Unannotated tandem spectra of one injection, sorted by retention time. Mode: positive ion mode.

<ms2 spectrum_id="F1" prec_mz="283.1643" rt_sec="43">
<mzs>83.0594 84.0795 91.0596 94.0639 101.0591 110.0667 119.0471 121.0753 136.0768 146.0719 160.0735 162.0586 166.0356 166.0536 173.0775 174.0724 176.0686 183.1120 184.1138 203.0813 224.0899 249.0859 264.1229 281.1489 283.1648</mzs>
<intensities>18 7 4 5 7 4 4 4 6 3 10 4 4 4 4 4 7 68 9 22 4 24 4 6 100</intensities>
</ms2>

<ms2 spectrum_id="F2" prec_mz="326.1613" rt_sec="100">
<mzs>107.0484 136.0589 148.0622 162.0106 220.1191 221.1198 233.0119 247.0268 261.0051 262.0145 268.1108 279.9915 280.1653 326.1624</mzs>
<intensities>11 4 37 8 100 14 11 6 8 5 4 4 11 13</intensities>
</ms2>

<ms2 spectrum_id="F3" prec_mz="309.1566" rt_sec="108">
<mzs>129.0258 146.0356 151.0374 173.0505 175.0863 181.0485 182.0555 184.0638 192.0418 211.0755 214.0632 215.0321 216.0380 219.0779 220.0366 225.0748 226.0755 231.0644 232.0682 242.0571 243.0617 260.0331 260.0674 261.0684 271.0963 275.0912 276.0998 280.1218</mzs>
<intensities>47 13 25 22 5 78 7 5 5 8 6 8 8 5 6 92 11 42 6 12 5 6 27 5 8 100 18 8</intensities>
</ms2>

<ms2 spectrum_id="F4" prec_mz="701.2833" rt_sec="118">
<mzs>644.0134 701.2834</mzs>
<intensities>5 100</intensities>
</ms2>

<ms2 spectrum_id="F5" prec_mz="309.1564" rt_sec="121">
<mzs>125.0575 129.0253 137.0312 146.0340 151.0376 153.0544 169.0498 170.0709 173.0520 181.0480 182.0533 187.0735 188.0459 198.0646 203.0715 215.0325 225.0750 226.0767 231.0641 232.0674 242.0576 259.0573 260.0673 261.0719 275.0909 276.0920 277.0941 280.1175</mzs>
<intensities>3 40 3 9 22 4 5 4 18 63 6 3 3 4 3 3 71 9 28 4 10 4 17 3 100 10 4 5</intensities>
</ms2>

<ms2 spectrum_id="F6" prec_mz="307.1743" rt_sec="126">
<mzs>104.1066 129.0254 132.0395 146.0348 151.0385 153.0541 169.0531 173.0504 181.0484 182.0509 187.0750 188.0445 204.0412 216.0411 220.0379 225.0753 226.0780 231.0641 242.0547 243.0649 259.0587 260.0669 263.0694 271.0977 274.0432 275.0909 276.0946 280.1211</mzs>
<intensities>5 41 5 8 28 5 3 20 77 4 3 6 3 4 4 73 7 36 8 3 4 25 4 4 3 100 11 6</intensities>
</ms2>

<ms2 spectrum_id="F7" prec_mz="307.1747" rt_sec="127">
<mzs>104.1047 129.0248 146.0336 151.0381 153.0518 162.0470 168.0472 169.0486 173.0508 181.0490 182.0521 188.0445 214.0613 216.0409 225.0749 226.0795 231.0640 232.0669 242.0547 260.0680 261.0696 274.0500 275.0901 276.0933 280.1184 305.1447</mzs>
<intensities>4 40 6 23 3 3 3 8 18 66 6 4 5 4 63 4 30 5 7 17 4 5 100 8 4 5</intensities>
</ms2>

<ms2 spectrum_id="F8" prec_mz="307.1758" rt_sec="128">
<mzs>70.0646 123.0374 129.0248 146.0298 151.0387 168.0511 169.0508 173.0506 181.0484 181.0822 182.0514 184.0649 188.0454 203.0688 205.1004 214.0575 225.0752 226.0785 231.0647 236.0455 242.0580 243.0646 260.0677 263.0685 274.0507 274.0807 275.0903 276.0929</mzs>
<intensities>5 5 54 7 26 4 6 30 65 4 5 5 7 4 5 6 73 5 44 4 11 5 23 6 5 4 100 15</intensities>
</ms2>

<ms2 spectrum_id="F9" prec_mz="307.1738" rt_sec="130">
<mzs>128.0636 129.0245 146.0345 151.0373 153.0477 154.0522 169.0509 172.0535 173.0512 181.0488 182.0513 184.0630 186.0673 188.0439 191.0780 216.0412 225.0756 231.0638 232.0648 235.0765 242.0560 260.0685 275.0909 276.0933 280.1239 295.0981 305.1456 307.1718</mzs>
<intensities>4 46 13 30 5 4 5 4 29 78 6 3 4 8 3 4 92 37 3 4 9 28 100 10 5 5 4 4</intensities>
</ms2>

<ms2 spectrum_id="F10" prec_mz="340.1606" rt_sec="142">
<mzs>86.0949 110.0363 110.0694 120.0786 162.0585 178.0712 179.0733 193.1315 198.0610 202.0923 205.0954 206.0685 225.0877 238.0937 239.0963 239.1359 240.1410 280.1437 285.1583 299.0569 300.0644 338.1379 340.1603</mzs>
<intensities>5 5 7 5 6 100 12 4 5 4 7 7 4 16 4 10 4 7 4 11 5 4 18</intensities>
</ms2>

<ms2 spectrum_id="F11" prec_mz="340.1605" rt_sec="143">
<mzs>101.0593 122.0991 128.0723 135.0255 142.0867 153.1035 161.0444 178.0711 179.0730 182.1177 198.0617 200.1057 205.0972 206.0672 229.0938 238.0912 239.1396 280.1418 299.0524 338.1497 340.1589</mzs>
<intensities>5 4 3 4 3 4 5 100 13 5 3 5 4 4 3 28 7 5 10 3 19</intensities>
</ms2>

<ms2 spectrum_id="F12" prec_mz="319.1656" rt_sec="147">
<mzs>72.0805 84.0789 86.0953 95.0495 101.0595 119.0593 120.0812 128.1034 171.0850 175.0871 189.0558 203.0921 219.1125 220.1155 222.0857 228.1085 230.0856 231.1106 258.1521 317.1509 317.1810 319.1637</mzs>
<intensities>2 4 2 2 4 16 4 2 2 2 2 4 57 13 2 2 2 2 2 2 2 100</intensities>
</ms2>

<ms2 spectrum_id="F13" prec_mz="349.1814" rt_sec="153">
<mzs>84.0809 91.0554 107.0455 116.0675 120.0801 135.0911 136.0731 165.1057 167.0159 177.1034 194.0787 207.1147 218.0781 291.1362 294.1431 347.1717 349.1811</mzs>
<intensities>15 7 6 6 9 6 11 6 6 7 7 7 7 7 5 7 100</intensities>
</ms2>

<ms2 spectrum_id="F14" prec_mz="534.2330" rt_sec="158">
<mzs>99.0069 143.0332 144.0361 251.0913 252.0957 310.1631 534.2309</mzs>
<intensities>8 100 7 38 4 4 19</intensities>
</ms2>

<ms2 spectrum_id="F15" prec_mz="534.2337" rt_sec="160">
<mzs>99.0091 110.0697 116.0689 130.0847 143.0333 144.0361 145.0363 167.0789 195.1121 237.0807 249.1049 251.0903 252.0931 266.0989 277.1074 310.1662 327.0959 345.1636 532.1807 532.2523 534.2342</mzs>
<intensities>5 4 8 3 100 10 5 5 4 4 4 35 9 4 3 3 4 3 4 4 20</intensities>
</ms2>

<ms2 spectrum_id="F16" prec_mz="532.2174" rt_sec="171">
<mzs>265.0851 275.0905 293.0803 297.1113 325.1062 342.1080 473.1436 474.1468 475.1500 532.2170</mzs>
<intensities>4 10 3 4 4 4 100 27 5 9</intensities>
</ms2>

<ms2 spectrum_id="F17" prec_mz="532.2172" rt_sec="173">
<mzs>265.0858 275.0904 293.0797 297.1099 325.1068 342.1088 473.1436 474.1471 475.1504 532.2170</mzs>
<intensities>5 12 3 5 6 5 100 26 4 8</intensities>
</ms2>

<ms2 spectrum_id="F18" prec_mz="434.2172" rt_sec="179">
<mzs>87.0434 95.0478 107.0479 123.0428 140.0458 155.0693 155.1167 156.0728 172.1434 183.0643 184.0683 193.0852 194.0877 225.0899 250.0866 251.0698 252.0728 252.1586 292.0958 293.0805 308.1291 349.1539 350.1377 364.1545 367.1649 420.2260 421.2132 434.2161</mzs>
<intensities>31 13 67 56 10 56 16 6 5 100 11 88 13 8 6 30 5 12 9 13 5 6 36 6 5 10 43 34</intensities>
</ms2>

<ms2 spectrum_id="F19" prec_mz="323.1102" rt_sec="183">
<mzs>101.0584 107.0493 118.0623 120.0800 122.0592 124.0763 136.0489 136.0738 137.0753 138.0892 152.0664 164.0699 165.0737 166.0880 174.0892 176.1422 180.1015 182.0799 204.1379 205.1427 222.1476 223.1450 237.1255 248.0659 250.1029 275.0789 321.1653 323.1127</mzs>
<intensities>20 10 7 17 30 7 7 26 11 17 7 58 8 7 9 22 9 9 100 14 44 20 8 11 8 10 9 13</intensities>
</ms2>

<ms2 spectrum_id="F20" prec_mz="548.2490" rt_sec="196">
<mzs>86.0955 89.0581 113.0225 133.0844 157.0482 158.0520 177.1092 206.1165 220.1269 251.0921 252.0954 425.2431 548.2474</mzs>
<intensities>4 5 7 8 100 7 4 11 4 16 3 8 12</intensities>
</ms2>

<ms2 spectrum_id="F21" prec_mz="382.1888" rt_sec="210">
<mzs>96.0791 99.0403 107.0476 112.0757 124.0757 126.0905 141.0679 156.0710 162.0177 173.0737 176.0702 180.1033 181.1053 188.0730 190.0865 201.1023 204.0646 260.1320 287.1469 305.1543 337.0827 347.1599 349.1876 354.1703 375.1905 379.6871 380.2008 382.1881</mzs>
<intensities>7 15 20 7 7 7 9 10 18 10 10 19 8 11 9 7 8 9 7 14 8 8 13 7 8 7 11 100</intensities>
</ms2>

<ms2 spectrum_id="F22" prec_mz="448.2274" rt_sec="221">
<mzs>84.0797 99.0450 120.0790 124.0747 126.0894 133.0850 146.0946 166.0838 180.1014 190.0858 198.0203 213.0325 249.1109 263.1149 291.1199 305.1530 318.1071 344.1650 349.1773 365.0998 387.1945 391.1943 435.2182 437.2368 445.2184 445.7198 446.2231 448.2278</mzs>
<intensities>3 2 4 4 2 4 3 3 10 3 3 2 2 12 2 2 2 2 2 3 4 2 5 4 2 4 2 100</intensities>
</ms2>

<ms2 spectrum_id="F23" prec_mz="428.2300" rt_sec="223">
<mzs>98.0049 110.0648 116.0679 124.0746 126.0891 133.0877 140.0723 159.0925 166.0876 177.1127 180.1020 183.0841 189.0528 191.0700 200.0713 201.1030 216.0980 229.0933 240.1019 250.1566 251.0930 304.1207 321.1162 425.2195 425.7262 426.2162 426.7222 428.2294</mzs>
<intensities>6 4 4 4 4 7 3 3 4 4 13 3 4 4 3 3 3 4 3 7 5 9 5 6 5 8 4 100</intensities>
</ms2>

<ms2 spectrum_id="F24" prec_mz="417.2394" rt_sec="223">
<mzs>89.0583 107.0478 108.0515 130.0639 146.0597 159.0897 180.1008 188.0691 205.0963 220.1329 234.0920 236.1062 237.1096 238.1199 249.1141 250.1217 252.1011 253.1051 293.1508 294.1115 295.1161 306.1116 311.1374 340.1320 354.1503 400.1514 401.1580</mzs>
<intensities>4 71 5 8 7 3 4 16 5 4 11 100 24 5 6 7 14 3 4 90 18 5 4 8 3 23 5</intensities>
</ms2>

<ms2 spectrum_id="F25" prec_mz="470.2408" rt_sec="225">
<mzs>84.0778 95.0573 99.0422 110.0703 133.0857 156.0761 166.0890 168.0806 177.1121 180.1005 194.0808 301.1577 328.1252 347.1710 348.1669 349.1782 375.2005 391.1919 392.1935 393.2054 419.2240 435.2227 437.2358 467.2242 467.7328 468.2326 468.3038 470.2394</mzs>
<intensities>2 2 2 4 3 9 2 2 2 10 2 2 3 15 4 2 2 2 2 2 2 3 3 4 4 3 2 100</intensities>
</ms2>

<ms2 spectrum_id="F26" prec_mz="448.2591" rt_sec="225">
<mzs>89.0591 99.0438 110.0708 116.0685 124.0760 133.0817 144.0784 146.0941 160.1130 166.0875 174.0882 177.1124 178.1226 180.1010 218.1002 236.0884 240.1116 263.1149 307.0970 308.1132 309.1469 321.1173 351.0878 365.0997 367.1138 387.1915 437.2360 446.2067</mzs>
<intensities>95 47 67 33 30 37 65 30 30 66 29 50 100 94 40 28 29 71 43 27 27 33 30 95 27 63 33 32</intensities>
</ms2>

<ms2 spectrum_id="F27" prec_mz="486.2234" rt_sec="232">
<mzs>89.0584 108.0437 116.0693 124.0740 133.0843 138.0902 139.0942 140.0694 150.0541 168.0644 169.0656 180.0999 182.0808 183.0837 244.0957 268.0957 271.1066 286.1059 289.1183 304.1154 331.1259 332.1137 345.1438 346.1467 349.1394 350.1417 361.1889 408.1910</mzs>
<intensities>5 8 4 11 5 43 5 5 9 58 7 12 43 7 5 6 12 11 20 14 9 5 100 28 80 16 11 5</intensities>
</ms2>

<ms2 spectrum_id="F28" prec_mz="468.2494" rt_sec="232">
<mzs>110.0708 156.0759 166.0851 180.1001 271.1459 285.1572 343.1642 344.1723 345.1793 346.1824 468.2475</mzs>
<intensities>8 14 8 5 5 8 16 100 67 10 9</intensities>
</ms2>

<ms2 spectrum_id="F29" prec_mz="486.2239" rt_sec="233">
<mzs>108.0433 122.0591 124.0743 138.0905 139.0925 156.0759 168.0646 169.0665 180.1023 182.0808 183.0835 244.0970 258.1078 268.0943 271.1074 272.0945 285.1262 286.1074 289.1180 290.1202 304.1161 332.1093 345.1440 346.1465 349.1386 350.1427 361.1895 484.3013</mzs>
<intensities>14 6 12 49 6 13 72 7 14 46 7 7 5 9 13 5 7 13 26 6 10 5 100 24 81 14 6 13</intensities>
</ms2>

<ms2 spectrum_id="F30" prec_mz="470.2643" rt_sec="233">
<mzs>110.0707 126.0900 156.0758 166.0852 180.1010 272.1512 285.1593 343.1627 344.1725 345.1799 346.1833 468.2510 468.3088 470.2645</mzs>
<intensities>6 5 10 10 8 4 6 7 47 100 23 3 4 61</intensities>
</ms2>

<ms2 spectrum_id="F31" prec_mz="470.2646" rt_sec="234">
<mzs>126.0900 166.0854 180.1013 285.1594 344.1718 345.1804 346.1837 347.1844 470.2644</mzs>
<intensities>5 9 6 5 12 100 21 3 49</intensities>
</ms2>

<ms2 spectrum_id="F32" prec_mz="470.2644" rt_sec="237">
<mzs>110.0712 126.0911 156.0740 166.0868 180.1024 272.1516 285.1599 301.1566 344.1740 345.1807 346.1845 437.2343 468.3008 470.2654</mzs>
<intensities>8 4 7 8 12 4 4 4 7 100 20 4 3 49</intensities>
</ms2>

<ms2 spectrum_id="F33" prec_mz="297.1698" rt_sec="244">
<mzs>83.0847 96.0794 108.0822 110.0588 121.0877 124.0743 125.0817 126.0897 136.0747 164.0699 166.0852 180.1024 197.1068 210.1142 211.1224 212.1297 224.1297 225.1366 226.1430 239.1515 265.1307 269.1281 270.1357 271.1404 283.1434 284.1496 285.1593 286.1610</mzs>
<intensities>19 9 7 21 5 33 15 29 28 36 5 7 6 8 51 19 5 23 12 8 5 16 23 30 13 7 100 19</intensities>
</ms2>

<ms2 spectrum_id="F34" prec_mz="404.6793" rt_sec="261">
<mzs>91.0510 98.0047 100.0005 100.0741 105.0687 116.0157 117.0679 127.0494 129.0678 131.0838 132.0784 138.0363 146.0943 156.0112 156.0481 169.0794 170.0280 180.1019 187.0874 197.0910 198.0930 214.1178 215.1186 220.1154 250.1580 251.1620 268.1044 312.1363</mzs>
<intensities>6 100 4 20 5 13 11 28 5 6 4 7 7 4 11 5 5 7 9 25 5 36 4 4 45 9 7 4</intensities>
</ms2>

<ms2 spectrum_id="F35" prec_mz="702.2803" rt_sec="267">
<mzs>69.0323 100.0729 113.0590 134.0581 152.0693 180.1011 202.1615 210.0852 237.1946 262.0818 285.1631 301.1576 303.1701 310.0491 311.0515 312.0650 339.1710 413.1658 457.2544 546.2363 547.2388 548.2439 572.2132 604.2576 671.2941 689.3104 700.2457 702.2717</mzs>
<intensities>22 7 24 7 19 14 10 7 10 15 10 8 11 64 16 7 11 9 8 100 31 7 8 16 9 37 8 26</intensities>
</ms2>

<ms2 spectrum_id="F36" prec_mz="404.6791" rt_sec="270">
<mzs>91.0522 98.0050 99.0172 100.0005 100.0740 116.0156 117.0686 127.0493 129.0687 131.0839 143.0843 154.0313 156.0106 157.1001 159.0220 172.0420 197.0909 203.0824 214.1180 215.1214 252.1741 259.1429 260.1049 303.1172 304.1402 361.1892 362.1928 393.1624</mzs>
<intensities>13 100 6 5 9 24 12 43 4 12 4 7 5 5 4 9 16 6 25 3 4 9 6 8 9 19 5 4</intensities>
</ms2>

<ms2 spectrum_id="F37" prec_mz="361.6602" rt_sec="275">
<mzs>70.9937 91.0530 98.0049 99.0093 117.0682 120.0793 127.0487 129.0711 131.0839 138.0351 140.0517 143.0857 144.0743 155.0830 156.0095 156.0474 156.0745 157.0475 157.1029 159.0190 168.1019 169.0173 169.0796 170.0209 187.0297 187.0895 252.1739 253.1809</mzs>
<intensities>6 15 100 7 12 12 21 5 18 30 14 5 6 5 7 55 6 5 6 5 5 13 28 5 9 52 27 6</intensities>
</ms2>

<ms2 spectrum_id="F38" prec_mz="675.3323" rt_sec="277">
<mzs>69.0326 98.0050 100.0749 113.0596 139.0860 151.0855 153.0646 156.0110 169.0947 196.1071 250.1581 266.1489 267.1523 288.0537 349.1738 392.1999 393.1641 408.1929 447.2736 473.2572 474.2603 524.2438 544.2740 560.3212 588.2635 589.2672 590.2707 675.3318</mzs>
<intensities>5 6 20 7 7 14 6 6 6 23 5 27 5 7 5 8 6 4 7 9 4 8 5 4 100 42 10 98</intensities>
</ms2>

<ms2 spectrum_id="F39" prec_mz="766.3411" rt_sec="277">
<mzs>98.0050 169.0790 180.1014 187.0884 188.0987 240.0791 250.1587 252.1746 349.1723 350.1711 361.1887 392.1979 422.2430 423.2455 465.2488 466.2517 492.2801 501.2304 519.2427 520.2460 521.2441 536.2685 537.2716 538.2725 580.2584 581.2624 582.2592 766.3453</mzs>
<intensities>13 6 4 8 4 6 4 6 4 4 4 5 15 6 17 4 4 4 47 15 5 67 26 7 100 40 12 7</intensities>
</ms2>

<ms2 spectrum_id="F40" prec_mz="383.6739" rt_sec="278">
<mzs>91.0532 98.0049 99.0120 105.0672 116.0154 117.0681 127.0491 129.0669 130.0666 131.0836 138.0359 140.0526 143.0835 145.0975 153.0639 156.0469 159.0244 166.0855 168.1009 169.0777 170.0776 186.0903 187.0878 252.1745 260.1103 278.1548 332.1479 361.1933</mzs>
<intensities>9 100 8 6 15 18 43 9 5 17 26 23 21 14 11 37 6 6 10 13 6 7 34 18 9 6 6 12</intensities>
</ms2>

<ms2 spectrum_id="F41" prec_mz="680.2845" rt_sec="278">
<mzs>69.0334 113.0585 180.0997 192.1002 194.1163 204.1008 220.0939 237.1956 263.1747 266.1007 267.1055 281.1834 288.0524 301.1565 303.1683 317.1833 319.2006 343.1641 389.1680 391.1853 392.1980 393.2056 408.1968 506.2335 524.2448 525.2452 590.2697 677.3340</mzs>
<intensities>15 48 10 28 39 18 12 11 14 100 10 10 27 21 27 9 17 11 12 22 32 12 13 16 36 12 15 20</intensities>
</ms2>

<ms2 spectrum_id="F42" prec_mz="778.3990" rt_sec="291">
<mzs>133.0854 177.1120 448.2600 503.2313 590.2993 591.3008 592.3051 608.3102 609.3139 760.3896 775.9378 776.1902 776.4422 776.6956 778.3969</mzs>
<intensities>3 3 9 3 100 38 8 32 14 3 6 10 8 5 7</intensities>
</ms2>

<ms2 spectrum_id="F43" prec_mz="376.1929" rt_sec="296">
<mzs>70.9942 91.0514 98.0030 99.0187 100.0737 117.0662 126.0909 127.0477 129.0682 131.0822 132.0889 138.0342 140.0514 141.0545 142.0452 158.0979 169.1000 171.0942 173.0903 173.1326 214.1178 214.1743 228.1401 247.1708 310.2736 358.2032 361.1860</mzs>
<intensities>7 9 5 5 14 10 5 36 10 18 6 5 100 26 5 5 6 40 5 5 12 5 4 5 5 7 16</intensities>
</ms2>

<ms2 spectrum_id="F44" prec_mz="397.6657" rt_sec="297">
<mzs>91.0523 98.0034 99.0074 99.9990 100.0742 107.0467 117.0688 127.0478 138.0343 140.0499 145.0945 152.0680 155.0249 169.0777 187.0875 195.0550 198.0851 213.0643 214.1138 229.1305 230.1309 250.0958 252.1692 268.1084 272.1298 289.1500 290.1541 377.1785</mzs>
<intensities>8 100 12 7 7 52 10 26 21 15 8 8 23 7 13 14 12 12 9 51 10 13 16 22 7 83 13 10</intensities>
</ms2>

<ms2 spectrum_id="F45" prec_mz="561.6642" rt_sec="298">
<mzs>69.0318 108.0420 113.0572 120.0779 124.0364 146.0935 164.1035 172.0032 173.0057 202.1555 220.1653 237.1926 245.1606 257.0909 263.1708 281.1821 393.2339 408.1889 409.1928</mzs>
<intensities>36 4 65 7 9 7 7 94 6 20 20 21 3 32 21 6 3 100 15</intensities>
</ms2>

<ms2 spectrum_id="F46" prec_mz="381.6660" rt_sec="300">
<mzs>91.0507 98.0024 99.0127 99.9973 100.0721 116.0126 117.0663 126.0327 127.0457 129.0649 131.0803 140.0483 143.0810 157.0737 157.0959 159.0171 197.0863 214.1126 252.1658 253.1690 260.0983 278.1451 303.1067 304.1333 346.2639 361.1793 362.1836 363.2896</mzs>
<intensities>16 100 7 5 16 30 15 10 57 6 16 21 7 8 7 9 14 22 12 4 8 5 9 10 5 20 5 4</intensities>
</ms2>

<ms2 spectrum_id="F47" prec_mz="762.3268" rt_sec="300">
<mzs>89.0567 98.0024 100.0714 133.0806 177.1064 197.0862 214.1121 266.0872 353.1547 361.1812 446.2312 447.2350 448.2478 449.2504 463.2576 491.2524 492.2553 545.2446 546.2468 562.2690 563.2695 580.2787 606.2574 607.2612 608.2589 762.3259</mzs>
<intensities>5 15 5 10 4 3 5 5 4 3 8 3 11 3 5 9 3 14 6 12 4 5 100 37 10 14</intensities>
</ms2>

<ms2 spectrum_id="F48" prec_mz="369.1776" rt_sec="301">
<mzs>91.0508 100.0721 101.0671 117.0657 127.0460 131.0803 140.0481 141.0498 142.0446 143.0818 157.0974 171.0896 172.0940 197.0878 214.1111 278.1468 361.1803</mzs>
<intensities>9 14 4 16 29 12 100 9 7 5 5 31 3 10 10 11 9</intensities>
</ms2>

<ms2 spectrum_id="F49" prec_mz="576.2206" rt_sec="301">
<mzs>69.0311 89.0563 102.0635 113.0552 124.0752 133.0817 144.0712 145.0142 146.0897 164.9151 166.0848 168.1008 177.1051 180.0977 184.0001 188.0979 210.1109 221.1324 232.1235 233.0649 235.7842 254.1340 269.0878 277.0888 420.1848 437.2209 525.2802 569.2993</mzs>
<intensities>18 69 20 14 19 100 40 15 19 18 52 16 47 17 26 44 29 22 20 30 21 16 17 20 18 24 20 15</intensities>
</ms2>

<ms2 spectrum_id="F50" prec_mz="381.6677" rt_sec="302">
<mzs>91.0515 98.0026 99.0081 100.0726 116.0132 117.0658 126.0331 127.0464 129.0668 131.0821 135.0764 140.0490 143.0810 151.0712 157.0960 159.0180 163.0704 197.0869 214.1121 252.1677 260.0998 275.1938 292.2219 303.1076 346.2641 347.2674 361.1838 363.2907</mzs>
<intensities>18 100 11 12 40 21 13 58 8 26 8 23 9 17 10 8 25 18 25 12 10 10 10 11 34 8 22 26</intensities>
</ms2>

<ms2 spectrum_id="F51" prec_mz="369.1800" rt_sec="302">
<mzs>70.9924 91.0512 98.0019 100.0714 105.0669 117.0645 120.0769 127.0461 131.0819 140.0481 141.0517 142.0430 143.0798 157.0951 159.1112 169.0734 171.0902 183.1132 185.1237 186.0897 197.0882 203.0997 214.1134 278.1488 335.2188 361.1791</mzs>
<intensities>9 10 6 12 5 17 7 24 10 100 8 4 8 7 5 6 32 5 4 5 7 4 6 6 4 7</intensities>
</ms2>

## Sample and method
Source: Homo sapiens
Mass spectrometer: maXis
Preparation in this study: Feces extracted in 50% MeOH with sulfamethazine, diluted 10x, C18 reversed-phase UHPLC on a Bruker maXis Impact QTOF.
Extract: 50% methanol
Material: feces
Clinical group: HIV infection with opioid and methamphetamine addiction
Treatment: no buffer
Method: C18 RP-UHPLC, Bruker maXis Impact
Project: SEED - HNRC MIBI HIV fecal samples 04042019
